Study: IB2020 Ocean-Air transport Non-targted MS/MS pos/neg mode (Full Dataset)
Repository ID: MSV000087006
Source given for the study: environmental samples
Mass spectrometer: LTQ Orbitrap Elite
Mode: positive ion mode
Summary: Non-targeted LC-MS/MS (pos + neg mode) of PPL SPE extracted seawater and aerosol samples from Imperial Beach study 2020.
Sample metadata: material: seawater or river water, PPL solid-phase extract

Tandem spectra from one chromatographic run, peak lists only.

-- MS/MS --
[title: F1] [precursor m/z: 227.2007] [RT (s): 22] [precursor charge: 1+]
      Mass     Height
=====================
  227.2007        100
  100.1114         13
  209.1636         11
  178.1719          2
  129.0302          2
  113.9225          2
   66.9884          2
  101.0840          2
  173.2032          1
  165.1663          1

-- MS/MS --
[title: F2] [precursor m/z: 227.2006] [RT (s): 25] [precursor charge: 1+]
      Mass     Height
=====================
  227.2011        100
  209.1646         13
  100.1116         12
  199.1126          4
  149.1943          2
  196.2225          2
  128.0865          1
  102.9606          1
  196.8209          1
  104.9850          1

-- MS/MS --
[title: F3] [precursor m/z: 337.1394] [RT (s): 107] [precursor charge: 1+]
      Mass     Height
=====================
  337.1403        100
  319.1292         18
  319.0934          6
  291.0996          4
  291.1304          3
  320.1097          2
  301.1187          2
  275.1399          2
  293.1498          2
  277.1189          2

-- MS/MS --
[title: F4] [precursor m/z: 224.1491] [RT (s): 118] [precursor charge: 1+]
      Mass     Height
=====================
  206.0796        100
  206.1162         54
  178.0854         25
  196.0957         22
  206.0434         21
  164.0698         19
  178.1221         19
  192.0638         16
  206.1350         14
  188.1058         13

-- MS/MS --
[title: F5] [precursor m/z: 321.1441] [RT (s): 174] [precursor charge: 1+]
      Mass     Height
=====================
  321.1454        100
  303.1328         26
  271.1068         13
  277.1538          9
  289.1176          5
  303.0990          3
  178.1097          2
  275.1405          2
  261.1247          1
  245.1280          1

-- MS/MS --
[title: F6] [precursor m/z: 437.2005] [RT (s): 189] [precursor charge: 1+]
      Mass     Height
=====================
  419.1882        100
  419.1330         99
  420.1306         93
  420.1673         74
  405.1259         53
  392.1338         51

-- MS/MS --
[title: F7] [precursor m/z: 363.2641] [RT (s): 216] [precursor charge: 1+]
      Mass     Height
=====================
  363.2626        100
  363.1974         35
  363.1559          3

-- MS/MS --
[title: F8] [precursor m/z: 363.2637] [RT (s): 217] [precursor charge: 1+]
      Mass     Height
=====================
  363.2632        100
  363.1982         43
  363.1555         10
  362.2381          9
  362.1950          3
  362.1555          1

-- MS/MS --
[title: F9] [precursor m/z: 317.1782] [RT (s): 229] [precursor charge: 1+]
      Mass     Height
=====================
  317.1797        100
  271.1342          5
  299.1326          5
  123.1161          5
  299.1007          4
  173.1321          4
  200.0371          4
  229.0867          4
  181.0853          3
  163.0749          3

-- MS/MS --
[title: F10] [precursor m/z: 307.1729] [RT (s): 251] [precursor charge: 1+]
      Mass     Height
=====================
  185.1360        100
  307.1725         75
  186.1393          8

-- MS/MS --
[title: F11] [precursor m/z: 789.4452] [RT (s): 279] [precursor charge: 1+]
      Mass     Height
=====================
  789.4415        100
  789.6228          3
  789.5642          3

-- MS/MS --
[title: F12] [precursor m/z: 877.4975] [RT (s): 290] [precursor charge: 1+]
      Mass     Height
=====================
  877.4938        100
  877.6393          4
  877.7062          4

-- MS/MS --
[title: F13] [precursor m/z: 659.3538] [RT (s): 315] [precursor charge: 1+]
      Mass     Height
=====================
  659.3511        100
  176.1064         27
  585.3510         23
  586.3544         12
  177.1101          4
  234.1116          4
  206.1169          3
  587.3584          2
  235.1157          1

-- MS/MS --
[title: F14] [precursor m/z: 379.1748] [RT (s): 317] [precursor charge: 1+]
      Mass     Height
=====================
  379.1712        100
  361.1629         19
  333.1677         15
  315.1571         15
  301.1415         12
  343.1517         10
  361.1244         10
  347.1126         10
  319.1530          9
  319.1174          9

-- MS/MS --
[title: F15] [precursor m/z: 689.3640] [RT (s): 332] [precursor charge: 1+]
      Mass     Height
=====================
  689.3614        100
  176.1062         43
  601.3455         35
  602.3481         14
  206.1165          5
  177.1108          5
  234.1113          5
  216.1018          1
  293.1477          1

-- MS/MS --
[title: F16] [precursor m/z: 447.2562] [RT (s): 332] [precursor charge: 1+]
      Mass     Height
=====================
  447.2508        100
  429.1955          6
  403.1716          5
  429.1413          4
  383.1864          4
  341.1733          4
  355.1526          3
  415.1397          3
  401.1562          3
  375.1950          3

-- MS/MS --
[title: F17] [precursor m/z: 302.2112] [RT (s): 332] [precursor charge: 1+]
      Mass     Height
=====================
  302.2097        100
  146.0955          2
  242.2112          2
  284.0886          1
  284.1290          1
  256.1385          1
  274.1274          1
  242.1192          1
  270.1834          1
  242.0802          1

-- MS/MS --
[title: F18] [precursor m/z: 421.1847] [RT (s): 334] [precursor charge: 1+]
      Mass     Height
=====================
  421.1873        100
  377.1912          5
  403.1762          5
  389.1183          4
  377.1528          4
  389.1601          3
  403.1334          3
  359.1813          3
  359.1439          3
  147.0790          2

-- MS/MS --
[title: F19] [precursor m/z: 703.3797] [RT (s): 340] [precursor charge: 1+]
      Mass     Height
=====================
  703.3772        100
  190.1219         47
  248.1272         32
  615.3612         28
  220.1324         18
  616.3640         10
  191.1257          5
  249.1306          4
  307.1630          3
  533.2834          3

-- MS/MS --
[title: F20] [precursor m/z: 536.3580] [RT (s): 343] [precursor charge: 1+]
      Mass     Height
=====================
  536.3641        100
  518.3475         16
  500.3369          4
  482.3219          1
  156.1015          1
  404.3134          1
  334.9925          1
  249.2818          1
  203.1068          1
  486.2055          1

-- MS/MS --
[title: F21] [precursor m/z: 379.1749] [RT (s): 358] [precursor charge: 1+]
      Mass     Height
=====================
  379.1712        100
  361.1638         18
  301.1429         11
  333.1693         10
  343.1532         10
  273.1475          9
  315.1586          9
  319.1553          8
  347.1089          8
  347.1407          8

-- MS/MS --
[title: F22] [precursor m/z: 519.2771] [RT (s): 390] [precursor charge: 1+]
      Mass     Height
=====================
  519.2805        100
  145.0494          6
  501.1981          5
  127.0388          5
  135.0798          3
  109.0646          3
  177.0907          3
  475.1883          3
  123.0798          3
  205.1219          3

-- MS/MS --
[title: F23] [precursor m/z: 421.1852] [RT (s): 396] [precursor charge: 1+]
      Mass     Height
=====================
  421.1810        100
  403.1694         10
  389.1550          7
  343.1524          7
  359.1797          6
  403.2104          6
  347.1503          5
  361.1603          5
  377.1525          5
  377.1944          5

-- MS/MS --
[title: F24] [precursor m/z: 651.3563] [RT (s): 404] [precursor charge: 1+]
      Mass     Height
=====================
  651.3617        100
  184.0715          6
  113.8757          6
  117.9677          6
  525.2344          6
  102.9264          6
  615.3976          6
  105.0699          6
  283.0718          5
  189.0359          5

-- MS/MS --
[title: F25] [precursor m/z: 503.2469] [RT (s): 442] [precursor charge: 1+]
      Mass     Height
=====================
   89.0590        100
  133.0850         89
  471.1935         69
  375.1755         60
  165.0896         58
  203.1054         50
  163.1110         50
  159.1151         50
  259.1320         50
   95.0847         46

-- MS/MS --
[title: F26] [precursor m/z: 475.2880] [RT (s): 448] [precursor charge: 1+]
      Mass     Height
=====================
  457.2161        100
  443.2031         93
  443.1644         90
  217.1211         87
  347.1793         80
  175.1116         78
  231.1379         70
  351.1938         69
  205.1217         69
  365.1709         67

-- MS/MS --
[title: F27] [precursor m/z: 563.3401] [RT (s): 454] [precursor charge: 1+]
      Mass     Height
=====================
  563.3348        100
  531.2150          3
  435.1953          2
  179.1061          2
  519.2554          2
  147.0804          2
  509.1587          2
  125.0593          2
  247.1329          2
  216.8338          2

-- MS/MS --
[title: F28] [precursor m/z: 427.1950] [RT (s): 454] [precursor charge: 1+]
      Mass     Height
=====================
  409.2003        100
  409.2405         89
  365.2296         86
  367.1885         69
   95.0850         58
  349.1788         58
  161.0954         55
  363.1943         54
  151.0745         50
  381.2408         49

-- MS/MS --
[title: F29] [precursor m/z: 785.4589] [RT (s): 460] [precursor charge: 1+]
      Mass     Height
=====================
  785.4572        100
  725.4252         11
  726.4246          9
  344.7520          7
  660.0050          5
  516.4575          5

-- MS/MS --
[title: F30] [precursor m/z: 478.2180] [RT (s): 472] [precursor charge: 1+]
      Mass     Height
=====================
  112.1116        100
  350.3044         48
  478.2129         15
  238.2160          9
  332.2933          4

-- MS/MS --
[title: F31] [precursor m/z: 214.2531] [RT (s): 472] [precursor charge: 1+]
      Mass     Height
=====================
  214.2522        100
  211.0540          1

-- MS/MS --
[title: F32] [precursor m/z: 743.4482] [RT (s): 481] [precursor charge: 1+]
      Mass     Height
=====================
  743.4484        100
  725.4289         12
  711.4121          8
  111.0439          5
  195.1386          4
   76.8764          4
  555.2494          4
  172.1111          4
  281.8611          3
   77.9956          3

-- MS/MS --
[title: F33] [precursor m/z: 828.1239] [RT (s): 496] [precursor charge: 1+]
      Mass     Height
=====================
  536.3203        100
  538.3359         37
  466.2789         11
  346.1848          8
  572.3015          8
  386.2155          5
  373.2081          4
  664.2312          4
  700.2056          3
  412.2321          3

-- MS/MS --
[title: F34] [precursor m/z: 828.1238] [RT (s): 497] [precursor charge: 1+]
      Mass     Height
=====================
  536.3203        100
  538.3359         32
  466.2781         13
  572.3036         10
  346.1857          9
  386.2165          5
  664.2291          4
  373.2077          3
  700.2070          3
  184.0730          3

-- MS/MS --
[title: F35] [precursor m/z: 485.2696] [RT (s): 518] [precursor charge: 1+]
      Mass     Height
=====================
  285.2413        100
  139.0152         23
  320.8858         17
  283.1501         16
  276.0940         16

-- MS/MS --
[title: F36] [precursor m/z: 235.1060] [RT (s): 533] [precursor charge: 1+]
      Mass     Height
=====================
  235.1058        100
  151.0387         49
  111.0533         19
  152.0420          2

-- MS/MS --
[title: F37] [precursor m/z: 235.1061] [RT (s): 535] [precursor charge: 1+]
      Mass     Height
=====================
  235.1058        100
  151.0387         46
  111.0533         17

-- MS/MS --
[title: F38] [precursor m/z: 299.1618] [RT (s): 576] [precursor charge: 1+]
      Mass     Height
=====================
  299.1652        100
  199.0720         18
  239.1422         16
  281.1887         15
  281.1541         11
  267.1734         10
  253.1938         10
  239.1785          9
  271.2057          9
  257.1541          9

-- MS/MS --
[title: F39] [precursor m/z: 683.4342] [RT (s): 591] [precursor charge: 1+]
      Mass     Height
=====================
  683.4312        100
  683.5776          4
  683.5309          3

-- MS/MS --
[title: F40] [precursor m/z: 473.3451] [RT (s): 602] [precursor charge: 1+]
      Mass     Height
=====================
  473.3426        100
  473.2859         14

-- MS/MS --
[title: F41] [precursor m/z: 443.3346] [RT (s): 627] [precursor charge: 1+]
      Mass     Height
=====================
  443.3332        100
  125.0956          1
  142.9379          1
  124.9993          1
   89.0594          1

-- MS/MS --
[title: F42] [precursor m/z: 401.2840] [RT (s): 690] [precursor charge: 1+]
      Mass     Height
=====================
  401.2812        100
  385.2492         11
  201.1121         10
  221.0952          9
  261.1264          9
   95.0848          6
  289.1586          6
  167.0677          5
  105.8801          5
  267.2655          5

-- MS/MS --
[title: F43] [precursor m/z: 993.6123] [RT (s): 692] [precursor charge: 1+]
      Mass     Height
=====================
  993.6071        100
  535.3152         17
  481.2728         16
  313.2358         15
  681.3699          9
  375.3216          6
  146.0134          6
  201.1109          6
  735.4199          6
  252.1342          6

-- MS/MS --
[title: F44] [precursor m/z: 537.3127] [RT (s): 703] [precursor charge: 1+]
      Mass     Height
=====================
  467.2320        100
  397.1547         90
  537.3062         59
  327.0774         30
   71.0856          8
  457.3473          6
  187.0369          6
   95.0854          5
  140.8544          4
  278.7038          4

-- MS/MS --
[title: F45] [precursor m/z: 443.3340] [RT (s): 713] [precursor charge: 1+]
      Mass     Height
=====================
  443.3380        100
  385.1771         21
  403.1884          1
   80.9475          1
  426.1981          1

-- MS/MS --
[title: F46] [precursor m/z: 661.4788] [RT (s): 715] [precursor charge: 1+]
      Mass     Height
=====================
  661.4741        100
  479.2724         63
  399.3076         24
  421.2655         17
  355.2816         15
  489.3522         11
  279.0591          8
  405.2236          7
  385.2890          4
  413.3206          4

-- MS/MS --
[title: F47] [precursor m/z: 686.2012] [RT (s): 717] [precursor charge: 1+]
      Mass     Height
=====================
  361.0247        100
  359.0267         89
  360.0270         52
   91.0568         47
  239.0939         47
  167.0547         33
  357.0668         32
  225.0421         29
  355.0681         28
  299.0603         24

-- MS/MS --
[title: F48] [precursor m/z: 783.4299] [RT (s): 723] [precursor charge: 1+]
      Mass     Height
=====================
  555.2186        100
  783.4264         45
  556.2219         24
  273.1793         10
  270.9850          9
  329.0266          6
  309.2776          5
  288.9950          3
  453.2805          2

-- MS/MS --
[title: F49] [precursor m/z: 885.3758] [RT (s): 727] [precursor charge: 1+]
      Mass     Height
=====================
  721.4837        100
  469.2757         81
  493.2754         32
  723.5000         21
  495.2910          9
  285.2410          8
  309.2414          3
  211.2032          3
  447.2935          3

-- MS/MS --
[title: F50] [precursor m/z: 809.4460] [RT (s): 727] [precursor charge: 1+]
      Mass     Height
=====================
  555.2184        100
  809.4410         90
  581.2345         59
  270.9850         13
  299.1951          9
  329.0278          7
  273.1792          7
  556.2197          4
  288.9959          3

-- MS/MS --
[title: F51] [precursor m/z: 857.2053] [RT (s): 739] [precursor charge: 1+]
      Mass     Height
=====================
  857.1997        100
  309.2773         30
  337.3091         22
  849.3845          8
  420.8957          7
  574.9204          7
  247.7177          7
  320.8227          7
  246.3062          6
  214.8929          6

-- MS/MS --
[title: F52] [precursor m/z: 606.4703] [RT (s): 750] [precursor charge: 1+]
      Mass     Height
=====================
  606.4735        100
  348.2498         64
  334.2381         14
  352.2495          5
  148.9620          2
  466.5043          2
  508.2134          2
  185.0213          2
  441.1940          2
  322.9346          2

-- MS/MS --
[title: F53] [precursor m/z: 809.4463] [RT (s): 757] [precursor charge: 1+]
      Mass     Height
=====================
  555.2188        100
  809.4422         95
  581.2343         93
  270.9853         21
  329.0258         13
  299.1953         12
  273.1797         11
  556.2163          5
  288.9953          4
  582.2352          3

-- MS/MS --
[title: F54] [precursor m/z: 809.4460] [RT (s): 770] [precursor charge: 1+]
      Mass     Height
=====================
  555.2184        100
  809.4412         86
  581.2336         85
  270.9841         22
  273.1787         12
  299.1941         12
  329.0273         10
  288.9945          4
  582.2301          3
  230.9932          3

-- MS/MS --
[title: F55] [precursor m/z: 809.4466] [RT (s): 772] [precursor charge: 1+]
      Mass     Height
=====================
  555.2181        100
  581.2346         89
  809.4415         88
  270.9847         22
  273.1795         11
  299.1952         11
  329.0269          9
  288.9955          5
  479.2935          3
  624.3317          3

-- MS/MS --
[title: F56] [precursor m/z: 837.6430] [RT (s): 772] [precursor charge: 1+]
      Mass     Height
=====================
  837.6435        100
  323.0849         24
  443.3319         16
  367.1113         14
  279.0593         13
  487.3569         12
  399.3061         11
  531.3863          7
  411.1358          6
  611.4594          4

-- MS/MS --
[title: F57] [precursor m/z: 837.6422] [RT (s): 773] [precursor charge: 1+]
      Mass     Height
=====================
  837.6455        100
  323.0852         27
  443.3344         20
  367.1113         18
  487.3592         16
  399.3059         12
  279.0580         11
  531.3804          8
  411.1356          7
  316.3141          4

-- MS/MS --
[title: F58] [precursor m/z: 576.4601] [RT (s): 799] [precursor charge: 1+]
      Mass     Height
=====================
  576.4619        100
  334.2372         22
  348.2497         15
  352.2506          8
  124.0063          2
  170.9456          1
  292.8173          1
  158.9275          1
  152.8478          1
   75.0457          1

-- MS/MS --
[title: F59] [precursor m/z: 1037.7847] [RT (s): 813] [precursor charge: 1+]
      Mass     Height
=====================
 1037.7805        100
  262.2148          2
  197.8353          2
  166.0284          2
  900.8431          2
  332.8227          2
  234.9078          2
  220.7434          2
   66.9287          2
  989.2569          2

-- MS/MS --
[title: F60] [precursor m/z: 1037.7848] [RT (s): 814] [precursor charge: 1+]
      Mass     Height
=====================
 1037.7798        100
  962.2040          4
  963.6490          3
  175.1095          3
   72.9458          3
  306.8156          3
  214.0851          2
  206.9499          2
   92.0540          2
  220.1807          2

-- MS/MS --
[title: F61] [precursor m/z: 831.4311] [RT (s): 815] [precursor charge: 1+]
      Mass     Height
=====================
  555.2192        100
  831.4246         70
  603.2189         58
  270.9854         18
  321.1794         11
  556.2224         10
  329.0259         10
  273.1796          8
  604.2198          7
  288.9944          4

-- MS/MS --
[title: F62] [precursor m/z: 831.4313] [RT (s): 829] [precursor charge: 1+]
      Mass     Height
=====================
  555.2187        100
  831.4193         77
  603.2183         64
  270.9845         23
  329.0264         14
  321.1798         10
  273.1801          7
  557.2159          4
  471.3944          4
  245.9310          4
